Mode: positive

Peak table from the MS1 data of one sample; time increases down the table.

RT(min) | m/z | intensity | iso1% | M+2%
5.51 | 100.111 | 4.9e3 | - | -
5.51 | 192.940 | 4.8e3 | - | -
5.52 | 539.208 | 1.3e4 | 22 | -
5.52 | 167.549 | 4.6e3 | - | -
5.52 | 391.245 | 1.2e4 | 24 | -
5.53 | 272.936 | 8.6e3 | - | -
5.53 | 272.933 | 8.1e3 | - | -
5.53 | 73.532 | 4.9e3 | - | -
5.54 | 318.299 | 1.0e4 | - | -
5.54 | 531.266 | 9.2e3 | 30 | -
5.54 | 256.168 | 6.0e3 | - | -
5.55 | 272.200 | 2.4e4 | - | -
5.55 | 236.999 | 5.6e3 | - | -
5.55 | 459.378 | 7.2e3 | 29 | -
5.56 | 603.533 | 4.3e3 | - | -
5.57 | 359.222 | 1.7e4 | 23 | -
5.58 | 335.218 | 1.1e4 | 18 | -
5.58 | 455.383 | 9.9e3 | 26 | -
5.60 | 426.259 | 1.3e4 | 22 | -
5.61 | 175.133 | 7.9e3 | - | -
5.62 | 382.316 | 1.5e4 | 21 | -
5.62 | 262.637 | 1.2e4 | - | -
5.62 | 149.059 | 8.4e3 | - | -
5.62 | 321.133 | 6.6e3 | 21 | -
5.62 | 569.249 | 5.6e3 | 25 | -
5.62 | 353.074 | 4.4e3 | 27 | -
5.63 | 490.290 | 2.8e4 | 21 | -
5.63 | 468.530 | 1.7e4 | - | -
5.63 | 552.262 | 1.7e4 | 32 | 7
5.63 | 295.608 | 1.0e4 | 32 | -
5.63 | 321.129 | 5.9e3 | 23 | -
5.63 | 254.641 | 5.1e3 | - | -
5.63 | 492.308 | 5.0e3 | - | -
5.66 | 452.277 | 7.8e3 | 23 | -
5.66 | 199.186 | 5.5e3 | - | -
5.66 | 311.257 | 5.5e3 | - | -
5.66 | 272.933 | 7.9e3 | - | -
5.66 | 350.255 | 5.0e3 | 38 | -
5.67 | 279.096 | 8.6e3 | - | -
5.67 | 231.910 | 5.7e3 | - | -
5.67 | 500.276 | 5.1e3 | - | -
5.68 | 228.270 | 2.0e4 | - | -
5.68 | 266.641 | 1.7e4 | 28 | -
5.69 | 542.321 | 1.1e4 | 27 | -
5.69 | 516.306 | 6.0e3 | 27 | -
5.69 | 126.991 | 5.2e3 | - | -
5.69 | 237.002 | 4.6e3 | - | -
5.69 | 290.639 | 4.3e3 | - | -
5.69 | 266.638 | 1.5e4 | 31 | -
5.69 | 711.460 | 5.1e3 | 44 | 20
5.70 | 236.999 | 4.7e3 | - | -
5.71 | 266.284 | 9.8e3 | 22 | -
5.72 | 322.271 | 3.6e4 | 18 | -
5.72 | 264.268 | 1.4e4 | - | -
5.72 | 282.583 | 1.1e4 | - | -
5.72 | 283.454 | 5.9e3 | - | -
5.72 | 476.276 | 5.2e3 | 28 | -
5.72 | 384.242 | 5.0e3 | 38 | -
5.72 | 252.269 | 1.8e4 | 21 | -
5.74 | 278.641 | 1.4e4 | 8 | -
5.74 | 149.061 | 1.2e4 | - | -
5.75 | 231.910 | 6.1e3 | - | -
5.76 | 416.338 | 1.3e4 | 26 | -
5.77 | 236.999 | 4.4e3 | - | -
5.77 | 490.225 | 1.1e4 | 24 | -
5.77 | 434.267 | 9.5e3 | 25 | -
5.77 | 311.257 | 8.4e3 | 19 | -
5.77 | 374.321 | 6.8e3 | 25 | -
5.78 | 242.285 | 2.0e4 | 17 | -
5.78 | 447.180 | 1.4e4 | 18 | -
5.78 | 410.268 | 1.4e4 | 19 | 6
5.78 | 474.258 | 1.2e4 | 23 | -
5.79 | 245.615 | 1.4e4 | 26 | -
5.80 | 595.268 | 9.9e3 | 29 | -
5.80 | 308.616 | 1.7e4 | 32 | -
5.80 | 494.727 | 9.7e3 | - | -
5.80 | 275.644 | 9.3e3 | 31 | -
5.80 | 513.296 | 8.0e3 | 59 | -
5.80 | 300.626 | 7.6e3 | 22 | -
5.80 | 317.110 | 5.5e3 | 64 | -
5.81 | 578.276 | 3.3e4 | 27 | 7
5.81 | 372.310 | 2.4e4 | 20 | -
5.81 | 258.653 | 1.5e4 | 40 | -
5.81 | 595.264 | 1.1e4 | 26 | -
5.81 | 476.310 | 7.1e3 | 30 | -
5.81 | 532.274 | 5.8e3 | 29 | -
5.81 | 457.232 | 5.0e3 | - | -
5.81 | 562.297 | 4.7e3 | 38 | 28
5.81 | 236.999 | 4.6e3 | - | -
5.82 | 304.301 | 1.4e4 | 22 | -
5.82 | 258.281 | 1.0e4 | 19 | -
5.83 | 255.193 | 2.7e4 | - | -
5.83 | 482.322 | 3.6e4 | 22 | 3
5.83 | 260.638 | 7.4e3 | 47 | -
5.84 | 277.236 | 9.0e3 | - | -
5.85 | 498.354 | 5.2e3 | 20 | -
5.85 | 81.521 | 2.2e4 | - | -
5.85 | 272.933 | 6.8e3 | - | -
5.85 | 256.299 | 5.6e3 | - | -
5.85 | 450.292 | 4.4e3 | - | -
5.86 | 343.245 | 2.4e4 | 16 | -
5.86 | 321.264 | 1.5e4 | - | -
5.86 | 511.157 | 1.4e4 | 22 | -
5.86 | 527.130 | 7.6e3 | - | -
5.86 | 302.305 | 8.6e3 | - | -
5.86 | 231.907 | 5.7e3 | - | -
5.87 | 275.647 | 5.2e3 | - | -
5.87 | 659.248 | 8.8e3 | 29 | -
5.87 | 272.936 | 7.6e3 | - | -
5.87 | 643.278 | 5.6e3 | - | -
5.88 | 279.233 | 2.1e4 | - | -
5.88 | 337.273 | 1.1e4 | 25 | -
5.88 | 605.548 | 5.9e3 | - | -
5.88 | 478.293 | 1.7e4 | 23 | -
5.88 | 415.354 | 1.1e4 | 24 | -
5.88 | 526.294 | 6.6e3 | - | -
5.88 | 355.208 | 4.5e3 | - | -
5.89 | 61.008 | 7.5e3 | - | -
5.90 | 391.245 | 1.8e4 | 24 | -
5.90 | 502.292 | 2.3e4 | 24 | -
5.90 | 361.273 | 1.7e4 | 24 | -
5.90 | 271.660 | 6.4e3 | 47 | -
5.91 | 568.338 | 9.2e3 | 32 | -
5.91 | 621.284 | 4.7e3 | 33 | -
5.91 | 542.321 | 2.9e4 | 26 | -
5.91 | 604.291 | 1.2e4 | 30 | -
5.91 | 359.222 | 8.8e3 | - | -
5.91 | 520.575 | 7.6e3 | - | -
5.91 | 240.099 | 7.1e3 | - | -
5.91 | 321.625 | 6.8e3 | 45 | -
5.91 | 319.196 | 5.3e3 | - | -
5.92 | 442.353 | 9.1e3 | 28 | -
5.92 | 566.322 | 5.8e3 | - | -
5.92 | 291.646 | 1.6e4 | 31 | -
5.93 | 231.907 | 5.1e3 | - | -
5.93 | 229.142 | 4.4e3 | - | -
5.93 | 369.351 | 1.1e4 | - | -
5.94 | 440.275 | 1.3e4 | 26 | -
5.94 | 231.910 | 5.0e3 | - | -
5.96 | 566.275 | 1.8e4 | 28 | -
5.96 | 302.615 | 1.1e4 | 30 | -
5.96 | 583.266 | 6.2e3 | - | -
5.96 | 294.628 | 4.4e3 | - | -
5.96 | 482.550 | 2.3e4 | - | -
5.96 | 269.647 | 1.1e4 | - | -
5.96 | 464.313 | 5.0e3 | 25 | -
5.96 | 261.650 | 4.5e3 | - | -
5.97 | 398.326 | 1.8e4 | 23 | -
5.97 | 503.187 | 5.9e3 | 27 | -
5.97 | 279.233 | 4.9e3 | - | -
5.98 | 579.290 | 1.0e4 | 30 | -
5.99 | 303.648 | 2.6e4 | 31 | -
5.99 | 258.626 | 1.8e4 | 26 | -
5.99 | 635.250 | 7.5e3 | 36 | -
5.99 | 619.279 | 6.2e3 | 33 | -
5.99 | 473.197 | 2.5e4 | 20 | -
5.99 | 590.321 | 2.2e4 | 30 | -
5.99 | 516.239 | 1.2e4 | - | -
5.99 | 524.275 | 1.1e4 | - | -
5.99 | 460.278 | 1.1e4 | 26 | -
6.00 | 258.623 | 1.9e4 | 25 | -
6.00 | 500.274 | 1.9e4 | - | -
6.00 | 479.185 | 1.8e4 | - | -
6.00 | 337.274 | 1.8e4 | 22 | -
6.00 | 361.273 | 1.6e4 | - | -
6.00 | 497.196 | 1.3e4 | 20 | -
6.00 | 457.398 | 1.0e4 | - | -
6.00 | 455.187 | 8.0e3 | 19 | -
6.00 | 349.102 | 6.3e3 | 36 | -
6.00 | 478.514 | 5.5e3 | - | -
6.01 | 659.250 | 3.0e4 | 25 | 6
6.01 | 279.092 | 1.2e4 | - | -
6.01 | 530.295 | 7.7e3 | 63 | -
6.01 | 298.045 | 3.2e4 | - | -
6.01 | 241.978 | 1.8e4 | - | -
6.01 | 188.919 | 1.2e4 | - | -
6.01 | 316.054 | 9.8e3 | - | -
6.01 | 77.038 | 4.8e3 | - | -
6.02 | 643.281 | 2.9e4 | 29 | 22
6.02 | 518.293 | 8.7e3 | 55 | -
6.02 | 283.657 | 8.1e3 | 45 | -
6.02 | 508.339 | 7.3e3 | - | -
6.02 | 558.293 | 3.6e4 | 25 | 7
6.02 | 330.127 | 3.3e4 | 32 | -
6.02 | 542.558 | 3.2e4 | - | -
6.02 | 621.287 | 3.2e4 | 21 | -
6.02 | 483.248 | 3.0e4 | - | -
6.02 | 627.297 | 2.1e4 | - | -
6.02 | 551.312 | 1.9e4 | 58 | -
6.02 | 544.576 | 1.6e4 | - | -
6.02 | 313.636 | 1.4e4 | 44 | -
6.02 | 589.795 | 1.3e4 | 24 | -
6.02 | 184.074 | 9.8e3 | - | -
6.02 | 582.299 | 8.9e3 | - | -
6.02 | 240.099 | 8.3e3 | - | -
6.02 | 281.645 | 7.4e3 | - | -
6.02 | 550.303 | 7.2e3 | 61 | -
6.02 | 531.323 | 7.0e3 | 78 | -
6.02 | 581.797 | 6.3e3 | - | -
6.02 | 372.530 | 6.0e3 | 58 | -
